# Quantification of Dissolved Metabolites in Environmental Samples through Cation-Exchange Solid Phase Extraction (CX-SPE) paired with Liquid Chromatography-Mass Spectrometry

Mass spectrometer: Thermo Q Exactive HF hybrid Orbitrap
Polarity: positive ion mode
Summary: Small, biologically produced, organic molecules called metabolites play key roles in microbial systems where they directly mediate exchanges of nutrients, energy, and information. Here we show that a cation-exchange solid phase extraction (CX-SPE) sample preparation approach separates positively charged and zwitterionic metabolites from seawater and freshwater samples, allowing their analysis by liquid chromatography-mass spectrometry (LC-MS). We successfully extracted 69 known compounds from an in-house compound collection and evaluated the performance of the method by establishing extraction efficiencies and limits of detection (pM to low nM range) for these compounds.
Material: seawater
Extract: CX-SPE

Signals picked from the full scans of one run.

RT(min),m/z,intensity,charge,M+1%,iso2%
2.90,397.974,1.9e5,-,-,-
2.90,355.934,1.9e5,-,-,-
2.90,370.963,1.9e5,-,-,-
2.90,444.380,1.6e5,-,-,-
2.92,176.034,5.9e6,1,1,5
2.92,492.033,4.7e6,1,7,13
2.92,334.033,4.2e6,1,2,9
2.92,650.033,1.5e6,1,11,18
2.92,808.033,9.2e5,1,15,26
2.92,180.989,8.2e5,-,-,-
2.92,496.989,8.2e5,1,7,12
2.92,91.030,2.9e5,-,-,-
2.92,812.989,2.3e5,1,18,27
2.92,97.040,2.2e5,-,-,-
2.92,528.095,1.6e5,1,14,-
2.95,130.086,3.6e5,-,-,-
2.95,190.050,1.7e5,-,-,-
2.98,88.076,3.2e5,-,-,-
3.03,69.045,2.1e5,-,-,-
3.03,272.102,1.7e5,-,-,-
3.05,441.271,1.8e5,-,-,-
3.12,121.040,3.9e5,-,-,-
3.14,257.153,1.7e5,-,-,-
3.16,139.050,2.9e5,-,-,-
3.43,125.082,4.0e5,-,-,-
3.50,150.113,3.1e5,1,7,-
3.52,255.112,3.1e5,-,-,-
3.57,75.056,5.9e5,-,-,-
3.66,171.084,3.0e6,1,7,-
3.66,153.074,1.9e6,1,8,-
3.67,131.082,2.7e5,-,-,-
3.67,170.100,1.6e5,-,-,-
3.71,124.040,1.6e5,-,-,-
3.74,176.001,1.6e5,-,-,-
3.75,172.091,1.7e5,-,-,-
3.91,150.113,3.1e6,1,7,1
3.91,111.092,3.7e5,1,6,-
3.91,132.102,1.9e5,-,-,-
3.92,116.071,3.4e6,1,6,-
3.96,98.061,2.2e5,-,-,-
4.13,110.060,1.6e5,-,-,-
4.24,61.040,2.4e5,-,-,-
4.25,88.076,5.9e5,-,-,-
4.36,115.087,1.5e5,-,-,-
4.38,60.045,2.8e5,-,-,-
4.39,117.023,3.5e5,-,-,-
4.61,93.041,1.6e5,-,-,-
4.65,81.045,2.2e5,-,-,-
4.69,383.153,1.6e5,1,18,-
4.71,112.062,3.6e5,-,-,-
4.71,117.066,3.3e5,1,8,-
4.71,134.056,2.1e5,-,-,-
4.79,99.056,2.7e5,-,-,-
4.90,273.089,6.8e5,1,11,-
5.10,96.045,7.5e5,-,-,-
5.13,136.062,2.7e5,-,-,-
5.15,75.056,2.6e5,-,-,-
5.26,115.051,1.8e5,-,-,-
5.32,400.244,2.1e5,-,-,-
5.33,257.153,3.1e5,-,-,-
5.38,134.056,3.6e5,-,-,-
5.53,244.064,1.8e5,1,11,-
5.62,250.988,3.4e6,-,-,-
5.62,338.342,6.2e5,-,-,-
5.62,319.055,4.0e5,-,-,-
5.62,383.218,3.9e5,1,20,-
5.62,125.082,3.8e5,-,-,-
5.62,136.994,3.5e5,-,-,-
5.62,268.014,2.1e5,-,-,-
5.64,117.114,8.1e5,-,-,-
5.65,97.084,2.3e5,-,-,-
5.68,125.082,3.6e5,-,-,-
5.73,143.083,6.5e5,-,-,-
5.73,107.967,5.3e5,-,-,-
5.73,265.004,3.2e5,-,-,-
5.73,404.032,1.8e5,-,-,-
5.74,180.109,5.9e5,-,-,-
5.76,276.196,2.4e5,-,-,-
5.76,339.345,1.6e5,1,12,-
5.76,166.086,1.4e5,-,-,-
5.78,181.102,1.6e5,-,-,-
5.79,174.137,3.4e5,1,10,-
5.79,128.131,2.4e5,-,-,-
5.79,127.050,2.3e5,-,-,-
5.81,142.077,2.2e6,-,-,-
5.93,382.130,1.8e5,-,-,-
5.95,140.068,3.6e5,-,-,-
5.95,354.099,2.4e5,-,-,-
5.95,245.981,1.5e5,-,-,-
5.99,201.137,2.7e5,-,-,-
6.01,91.051,5.5e5,-,-,-
6.01,142.071,4.1e5,-,-,-
6.04,141.074,9.1e7,-,-,-
6.04,142.080,2.6e7,1,8,1
6.04,199.127,9.1e6,-,-,-
6.04,200.134,2.7e6,-,-,-
6.04,97.084,1.8e6,-,-,-
6.04,143.078,4.6e5,1,10,-
6.04,196.108,2.5e5,-,-,-
6.04,170.078,1.6e5,-,-,-
